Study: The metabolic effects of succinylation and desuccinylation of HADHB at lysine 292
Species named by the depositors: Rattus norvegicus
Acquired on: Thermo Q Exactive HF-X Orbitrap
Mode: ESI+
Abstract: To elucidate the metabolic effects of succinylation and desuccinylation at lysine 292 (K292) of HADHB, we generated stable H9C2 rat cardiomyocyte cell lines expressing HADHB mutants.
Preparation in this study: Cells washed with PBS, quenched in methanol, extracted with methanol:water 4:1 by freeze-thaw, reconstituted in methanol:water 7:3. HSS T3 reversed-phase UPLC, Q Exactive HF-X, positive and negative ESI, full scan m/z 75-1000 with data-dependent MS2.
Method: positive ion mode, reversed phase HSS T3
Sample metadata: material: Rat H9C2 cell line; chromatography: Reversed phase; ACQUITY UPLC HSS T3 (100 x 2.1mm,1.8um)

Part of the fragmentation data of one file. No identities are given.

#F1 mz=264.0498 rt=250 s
m/z 相対強度
156.0159 100
113.9645 89
223.0194 89
188.0061 70
86.0652 57
218.0174 55
241.0321 47
200.0056 35
206.0165 21
179.0314 15

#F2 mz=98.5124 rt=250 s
m/z 相対強度
56.9657 100
77.9995 70
87.0046 47
80.9741 47
71.0500 46
81.0704 40
70.0657 31

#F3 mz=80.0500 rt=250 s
m/z 相対強度
80.0497 100
53.0393 1

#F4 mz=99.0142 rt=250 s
m/z 相対強度
77.9995 100
81.0704 98
80.9741 96
71.0500 69
87.0046 68

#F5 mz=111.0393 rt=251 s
m/z 相対強度
77.9994 100
88.0045 100
87.0046 75
78.9991 32
89.0020 13
97.0098 7
79.9975 6
72.9374 5
68.9939 3

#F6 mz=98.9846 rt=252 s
m/z 相対強度
98.9851 100
80.9741 1
56.9656 1
81.0704 1
71.0500 1
87.0046 1

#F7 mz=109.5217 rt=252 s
m/z 相対強度
77.9995 100
87.0046 74
77.0020 7
86.0071 5
72.9376 3
68.9940 2

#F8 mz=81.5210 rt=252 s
m/z 相対強度
79.0550 100
53.0394 22
54.0343 13
56.9656 4
66.0472 4
65.0390 3
54.0424 3
55.0548 2

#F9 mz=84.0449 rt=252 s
m/z 相対強度
84.0453 100
56.0500 20
55.0548 6

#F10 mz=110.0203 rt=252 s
m/z 相対強度
77.9994 100
87.0046 70
88.0045 10
78.9992 4
68.9938 3

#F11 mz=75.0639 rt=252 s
m/z 相対強度
74.0604 100
75.0639 9
74.0966 1

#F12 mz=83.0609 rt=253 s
m/z 相対強度
83.0614 100
55.0548 74
56.0500 41

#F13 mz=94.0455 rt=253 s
m/z 相対強度
71.0300 100
62.0246 50
67.0548 13
72.0280 6
82.0141 5
80.0350 4
91.0552 2
77.0387 2
55.0547 2
53.0394 2

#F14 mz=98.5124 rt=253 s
m/z 相対強度
56.9657 100
81.0704 59
80.9741 58
77.9995 52
71.0493 44
87.0046 41

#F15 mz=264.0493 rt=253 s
m/z 相対強度
156.0159 100
223.0195 94
113.9645 93
188.0061 72
86.0652 55
241.0321 49
218.0175 49
200.0057 41
206.0165 19
179.0316 18

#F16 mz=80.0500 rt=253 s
m/z 相対強度
80.0497 100
53.0393 1

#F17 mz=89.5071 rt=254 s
m/z 相対強度
72.0452 100
72.0813 19
77.9992 3
73.0482 2

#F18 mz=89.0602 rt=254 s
m/z 相対強度
72.0452 100
72.0813 8

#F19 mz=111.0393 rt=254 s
m/z 相対強度
77.9994 100
88.0046 87
87.0046 77
78.9991 30
89.0020 15
97.0097 6
72.9377 5
79.9974 5

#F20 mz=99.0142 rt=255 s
m/z 相対強度
77.9995 100
81.0704 86
80.9741 84
71.0500 75
56.9656 47

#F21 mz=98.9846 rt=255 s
m/z 相対強度
98.9840 100
80.9741 1
71.0500 1
81.0704 1
77.9995 1
56.9651 1

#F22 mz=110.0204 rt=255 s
m/z 相対強度
77.9995 100
87.0047 70
88.0046 11
78.9992 6
77.0020 3
68.9940 3
72.9377 2

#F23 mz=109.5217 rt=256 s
m/z 相対強度
77.9994 100
87.0045 72
77.0019 7
86.0069 5
72.9375 3
68.9939 3

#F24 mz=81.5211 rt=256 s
m/z 相対強度
79.0550 100
53.0394 24
54.0343 11
56.9656 7
65.0390 5
66.0472 3
54.0424 3
55.0548 2
67.0419 2

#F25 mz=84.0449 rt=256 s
m/z 相対強度
84.0445 100
56.0500 24
55.0548 7
54.9383 3

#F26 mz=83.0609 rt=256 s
m/z 相対強度
83.0607 100
55.0548 64
56.0504 46

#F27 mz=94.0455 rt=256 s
m/z 相対強度
71.0300 100
62.0246 51
67.0549 11
82.0141 5
72.0286 5
80.0350 4
63.0232 3
55.0546 2

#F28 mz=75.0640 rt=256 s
m/z 相対強度
74.0604 100
75.0639 9
74.0966 1

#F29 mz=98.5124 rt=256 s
m/z 相対強度
56.9656 100
81.0704 54
77.9995 42
80.9741 39
71.0500 36
87.0046 34
70.0657 33

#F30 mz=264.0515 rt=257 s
m/z 相対強度
156.0158 100
223.0227 93
113.9645 91
188.0060 73
86.0652 62
218.0171 58
241.0320 53
200.0055 35
206.0162 24
131.9731 17
